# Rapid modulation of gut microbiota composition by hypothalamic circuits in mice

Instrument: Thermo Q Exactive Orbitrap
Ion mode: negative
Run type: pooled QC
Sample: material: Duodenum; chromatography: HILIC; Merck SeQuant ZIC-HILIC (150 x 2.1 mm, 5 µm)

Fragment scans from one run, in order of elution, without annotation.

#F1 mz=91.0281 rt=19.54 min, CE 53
58.333;100.0
50.409;94.3

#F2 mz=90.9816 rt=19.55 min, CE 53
51.087;100.0
62.009;99.3
85.057;99.2
51.536;98.8
50.396;80.9

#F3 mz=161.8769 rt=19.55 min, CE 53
161.878;100.0
143.867;98.3
118.202;25.9
81.465;25.8
84.036;24.4
79.644;23.5

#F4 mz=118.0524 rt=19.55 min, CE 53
74.025;100.0
72.009;57.4
54.057;55.0
68.981;48.6
67.001;43.9

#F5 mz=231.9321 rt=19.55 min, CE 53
61.988;100.0
91.994;20.9
91.989;18.9
99.927;17.2
53.032;12.9

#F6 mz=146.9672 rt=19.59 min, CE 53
61.988;100.0

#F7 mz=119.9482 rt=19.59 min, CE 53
61.988;100.0
64.073;5.3
108.887;5.0
75.211;5.0
84.285;4.8
70.727;4.8
83.219;4.5

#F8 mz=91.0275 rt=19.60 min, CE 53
58.122;100.0
63.499;85.5
68.478;83.3
58.563;73.9

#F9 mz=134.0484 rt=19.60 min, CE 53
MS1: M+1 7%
134.048;100.0
107.038;65.7
65.990;21.6
52.949;19.1

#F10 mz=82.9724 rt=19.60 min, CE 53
79.102;100.0
60.908;93.9
51.079;92.4

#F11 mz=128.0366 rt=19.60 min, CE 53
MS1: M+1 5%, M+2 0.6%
84.944;100.0
55.968;27.6
65.129;25.2

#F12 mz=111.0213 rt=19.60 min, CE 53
111.021;100.0
84.839;52.8
57.216;47.7
80.111;47.6
56.080;47.3

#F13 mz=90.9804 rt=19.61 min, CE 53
63.914;100.0
64.566;94.2
52.901;94.0

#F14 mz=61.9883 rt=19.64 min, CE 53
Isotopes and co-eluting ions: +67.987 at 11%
61.988;100.0

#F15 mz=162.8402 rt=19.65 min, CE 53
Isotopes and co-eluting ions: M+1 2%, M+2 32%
162.840;100.0
61.988;12.3
91.992;5.0
126.829;3.6
52.926;2.8

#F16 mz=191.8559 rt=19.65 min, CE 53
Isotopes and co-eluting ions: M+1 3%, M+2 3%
61.988;100.0
145.864;55.4
163.874;35.0
131.012;7.2
108.959;7.2
73.928;6.5

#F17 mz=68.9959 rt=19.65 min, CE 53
55.179;100.0

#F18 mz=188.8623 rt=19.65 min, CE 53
61.988;100.0
160.880;52.9
124.893;40.3
142.870;23.7
91.994;21.1
91.989;19.3
75.110;17.1
62.988;16.5

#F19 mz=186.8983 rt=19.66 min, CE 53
61.988;100.0
122.896;49.0
186.899;10.0
155.033;8.5

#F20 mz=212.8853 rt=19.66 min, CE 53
120.900;100.0
61.988;92.6
91.991;55.2
120.908;24.2
128.158;22.4
60.886;18.6

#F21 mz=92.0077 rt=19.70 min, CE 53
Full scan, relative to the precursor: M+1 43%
50.206;100.0
89.743;96.5
51.577;82.3

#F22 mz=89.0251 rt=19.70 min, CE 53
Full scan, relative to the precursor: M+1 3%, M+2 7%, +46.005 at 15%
89.025;100.0
71.014;2.3
76.692;2.1
58.150;1.9
55.276;1.8
65.491;1.8
50.100;1.7

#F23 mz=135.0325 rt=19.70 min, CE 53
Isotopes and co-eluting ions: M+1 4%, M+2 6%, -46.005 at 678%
92.026;100.0
135.033;63.2
65.015;41.2
89.025;27.8
66.010;16.8
91.990;16.1
115.857;8.2

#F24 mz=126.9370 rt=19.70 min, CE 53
82.947;100.0
121.436;15.1
54.225;14.8
56.675;12.7
64.534;12.4
56.827;12.3
85.897;12.2
50.809;11.5

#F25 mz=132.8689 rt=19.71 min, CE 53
132.869;100.0
68.996;55.9
122.049;17.2
55.991;17.1
54.998;14.2

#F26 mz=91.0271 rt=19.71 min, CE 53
80.726;100.0
76.577;96.6
88.327;94.4
56.425;85.8
65.841;80.8

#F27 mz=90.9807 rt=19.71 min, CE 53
61.620;100.0
59.714;98.0
63.191;92.2
55.523;87.1

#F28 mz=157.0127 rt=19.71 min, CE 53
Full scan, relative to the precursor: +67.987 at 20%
89.025;100.0
91.991;64.7
53.046;40.0
86.943;38.7

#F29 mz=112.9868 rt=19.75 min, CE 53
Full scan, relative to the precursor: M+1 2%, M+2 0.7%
68.996;100.0

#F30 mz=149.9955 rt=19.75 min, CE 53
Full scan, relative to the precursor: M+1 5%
91.991;100.0
66.618;48.6
86.051;46.3
63.894;46.1
57.739;43.9
60.639;42.7
53.767;39.2
55.594;37.8
54.470;36.2

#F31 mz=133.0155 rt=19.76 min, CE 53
68.996;100.0
91.990;60.0
115.005;31.4
71.005;25.8

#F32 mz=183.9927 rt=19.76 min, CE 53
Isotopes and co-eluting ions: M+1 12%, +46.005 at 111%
68.996;100.0
69.999;51.5
113.990;19.2
91.990;18.1
57.975;17.3
75.074;13.0

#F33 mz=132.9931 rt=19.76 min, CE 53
68.996;100.0
106.134;32.8
71.014;32.0
72.993;27.2

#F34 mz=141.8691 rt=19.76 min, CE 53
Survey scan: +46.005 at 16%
106.991;100.0
126.074;100.0
63.628;95.8
120.850;95.5

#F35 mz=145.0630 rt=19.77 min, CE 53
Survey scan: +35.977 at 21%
91.912;100.0
69.732;97.7
75.825;97.2
61.466;92.8
75.687;86.4
65.847;76.0

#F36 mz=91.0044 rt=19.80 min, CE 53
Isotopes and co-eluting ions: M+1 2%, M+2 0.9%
56.661;100.0
61.688;95.2
54.829;93.8
52.664;89.6

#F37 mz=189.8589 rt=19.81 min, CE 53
61.988;100.0
143.866;57.0
161.877;41.7
189.859;5.5

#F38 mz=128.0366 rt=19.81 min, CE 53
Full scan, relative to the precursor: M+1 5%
128.037;100.0
83.515;5.2
55.695;5.2
122.400;5.1
91.993;4.9
82.420;4.9
60.577;4.8
62.303;4.6
53.972;4.5
62.359;3.8

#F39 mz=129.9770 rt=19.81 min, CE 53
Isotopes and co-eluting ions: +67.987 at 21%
61.988;100.0

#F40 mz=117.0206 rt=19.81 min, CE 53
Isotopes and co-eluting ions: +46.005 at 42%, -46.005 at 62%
73.030;100.0
117.021;34.0
91.991;21.3
99.927;15.2

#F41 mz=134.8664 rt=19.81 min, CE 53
92.026;100.0
134.867;80.3
65.015;51.5
89.025;34.0
66.010;16.6
91.029;9.8

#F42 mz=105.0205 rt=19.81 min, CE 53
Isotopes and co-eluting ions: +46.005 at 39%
59.014;100.0
79.806;11.8
91.990;10.8
72.579;9.8

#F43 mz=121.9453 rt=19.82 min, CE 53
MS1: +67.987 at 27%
61.988;100.0
94.031;33.6
118.847;13.6
63.978;13.2
84.025;12.6
71.934;12.4

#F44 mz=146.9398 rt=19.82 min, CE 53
61.988;100.0

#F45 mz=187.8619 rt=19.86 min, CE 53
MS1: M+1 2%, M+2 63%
61.988;100.0
141.870;62.1
159.880;41.7
187.862;4.9

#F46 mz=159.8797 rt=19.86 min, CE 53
141.870;100.0
61.988;79.7
159.880;66.2
117.086;18.5
141.879;18.2

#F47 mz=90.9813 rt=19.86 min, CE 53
69.041;100.0
62.225;93.4
73.781;91.6
79.069;91.0
52.522;89.7
59.757;89.7
66.902;87.2
53.723;72.8

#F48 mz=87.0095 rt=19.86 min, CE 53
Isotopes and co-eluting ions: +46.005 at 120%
60.449;100.0
71.477;92.4

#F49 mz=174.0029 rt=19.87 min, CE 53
61.988;100.0
137.928;8.5
121.122;7.8
142.059;7.2
66.983;6.6

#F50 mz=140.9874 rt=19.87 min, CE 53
134.339;100.0
130.207;98.8
61.032;96.9
84.392;94.4
74.857;93.6
78.278;93.3
57.995;86.8

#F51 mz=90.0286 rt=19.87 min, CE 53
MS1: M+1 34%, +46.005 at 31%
90.029;100.0
72.614;57.4
75.708;50.6
51.591;45.2

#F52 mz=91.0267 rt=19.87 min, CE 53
64.945;100.0
73.431;91.3
63.470;80.9
69.207;75.1
63.089;74.9
54.892;69.1
65.820;67.7

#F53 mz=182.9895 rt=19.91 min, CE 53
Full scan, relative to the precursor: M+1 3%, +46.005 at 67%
68.996;100.0
112.987;22.9

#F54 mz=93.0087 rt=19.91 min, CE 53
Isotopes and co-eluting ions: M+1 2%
93.011;100.0
82.366;96.6
88.806;90.0
63.281;88.4
53.665;80.4
84.174;79.5

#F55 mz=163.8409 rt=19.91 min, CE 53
78.960;100.0
81.755;41.2
63.584;41.0
64.740;39.6

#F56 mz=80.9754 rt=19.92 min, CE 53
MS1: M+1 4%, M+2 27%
60.244;100.0
54.013;91.2

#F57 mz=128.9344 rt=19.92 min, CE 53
84.944;100.0
85.114;17.8
72.999;16.0
54.900;15.6
53.075;14.8

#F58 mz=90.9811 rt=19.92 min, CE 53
66.675;100.0
54.929;88.0
53.666;87.8

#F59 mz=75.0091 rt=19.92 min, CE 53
75.009;100.0
59.679;13.7

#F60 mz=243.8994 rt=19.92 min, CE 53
61.988;100.0
118.872;13.1
125.003;12.2
81.983;11.6
57.058;10.8

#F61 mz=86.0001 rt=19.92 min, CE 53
86.000;100.0
81.784;40.6
69.330;34.6
79.085;34.5
84.426;33.2

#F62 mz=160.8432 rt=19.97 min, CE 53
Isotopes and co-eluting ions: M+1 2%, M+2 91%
160.843;100.0
92.268;3.5
84.290;3.3
97.981;3.2
78.682;3.1
159.341;2.9
74.957;2.8
92.314;2.7

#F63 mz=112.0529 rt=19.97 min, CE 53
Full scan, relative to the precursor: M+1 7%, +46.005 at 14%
112.053;100.0
91.988;7.7
64.985;6.6
91.993;6.4

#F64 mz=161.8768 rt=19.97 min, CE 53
143.866;100.0
161.877;95.6
91.992;78.9
153.147;36.4
63.893;28.7
54.013;27.0

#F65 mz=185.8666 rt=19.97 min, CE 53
61.988;100.0
139.874;78.0
157.885;43.7
133.959;15.3
177.210;12.7
57.976;12.4

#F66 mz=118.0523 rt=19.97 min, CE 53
74.025;100.0
91.989;97.6
105.084;86.0
66.011;77.8

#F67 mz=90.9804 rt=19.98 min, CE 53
85.851;100.0
62.774;99.4
53.496;87.4
50.189;78.4

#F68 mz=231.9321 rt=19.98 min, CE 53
61.988;100.0
91.990;20.0
150.156;16.5
70.922;13.1

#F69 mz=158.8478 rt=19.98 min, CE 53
91.991;100.0
158.848;76.9
69.884;44.7
84.990;42.0
56.952;40.9
83.010;39.3
69.101;37.2

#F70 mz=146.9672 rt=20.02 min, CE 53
61.988;100.0

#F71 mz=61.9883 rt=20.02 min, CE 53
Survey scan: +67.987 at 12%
61.988;100.0

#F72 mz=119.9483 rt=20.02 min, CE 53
61.988;100.0
91.993;10.0
118.342;6.1
84.609;5.5
50.531;5.3
65.374;5.1
67.726;5.0
66.867;4.3

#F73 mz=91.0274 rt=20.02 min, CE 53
56.978;100.0
67.287;96.7

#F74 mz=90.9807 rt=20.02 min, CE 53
68.129;100.0

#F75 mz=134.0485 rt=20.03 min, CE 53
134.048;100.0
107.038;41.2
121.479;20.2
97.268;18.1
78.588;17.7
72.525;16.2

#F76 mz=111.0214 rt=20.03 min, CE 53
111.022;100.0
78.959;91.3
108.333;60.9
50.949;55.4
76.162;54.9
78.652;51.3
108.740;49.8
103.394;47.8
66.789;45.0
50.704;43.0
56.651;42.7

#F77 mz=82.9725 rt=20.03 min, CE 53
53.940;100.0
61.993;99.8
59.963;78.6

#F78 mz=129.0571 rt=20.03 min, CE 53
84.944;100.0
91.991;43.5
51.998;34.9
70.942;32.4
71.938;30.9
85.001;28.6

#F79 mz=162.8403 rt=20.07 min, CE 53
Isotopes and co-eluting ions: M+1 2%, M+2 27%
162.841;100.0
61.988;12.0
91.991;6.3
81.900;3.9
93.983;3.4
127.171;3.1

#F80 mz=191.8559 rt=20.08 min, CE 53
61.988;100.0
145.864;44.9
163.875;26.8
55.975;5.7

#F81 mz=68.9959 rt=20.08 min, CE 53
51.992;100.0

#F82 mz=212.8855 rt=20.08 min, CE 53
120.901;100.0
61.988;83.8
208.901;28.2
121.092;22.9

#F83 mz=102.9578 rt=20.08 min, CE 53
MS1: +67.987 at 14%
91.991;100.0
96.745;71.6
73.492;52.8
89.545;50.8

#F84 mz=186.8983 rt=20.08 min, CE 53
61.988;100.0
122.896;51.2
80.083;13.6
52.897;10.2
155.896;10.1

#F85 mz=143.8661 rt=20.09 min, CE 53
71.748;100.0
111.455;90.6
75.358;86.6
66.898;78.6
115.665;78.0
59.636;74.6
71.398;73.6

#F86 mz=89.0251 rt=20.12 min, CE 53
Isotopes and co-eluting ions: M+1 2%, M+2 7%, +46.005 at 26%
89.025;100.0
87.009;3.6
71.014;3.0
67.793;2.1
67.366;1.8
55.590;1.8
73.289;1.8
53.396;1.6
57.498;1.5

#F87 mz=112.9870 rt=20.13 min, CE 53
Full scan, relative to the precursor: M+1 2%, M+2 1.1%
68.996;100.0

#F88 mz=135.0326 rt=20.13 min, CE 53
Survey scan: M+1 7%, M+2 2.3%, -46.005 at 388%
92.026;100.0
135.033;72.8
65.015;38.7
89.025;22.2
91.990;16.4
66.010;9.0
87.017;7.3
102.934;7.1
83.905;6.4
70.972;6.3
88.871;6.2

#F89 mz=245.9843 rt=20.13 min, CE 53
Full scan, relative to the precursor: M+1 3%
61.988;100.0

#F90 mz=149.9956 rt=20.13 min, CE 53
91.992;100.0
131.604;89.6
124.254;77.9
53.733;71.7
102.949;71.1
106.142;69.8
68.723;67.7
77.720;67.0
55.888;66.4
81.640;66.0

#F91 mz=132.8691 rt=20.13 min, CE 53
132.869;100.0
68.996;50.5
71.014;14.0
95.585;13.5
80.683;11.8
94.820;11.6
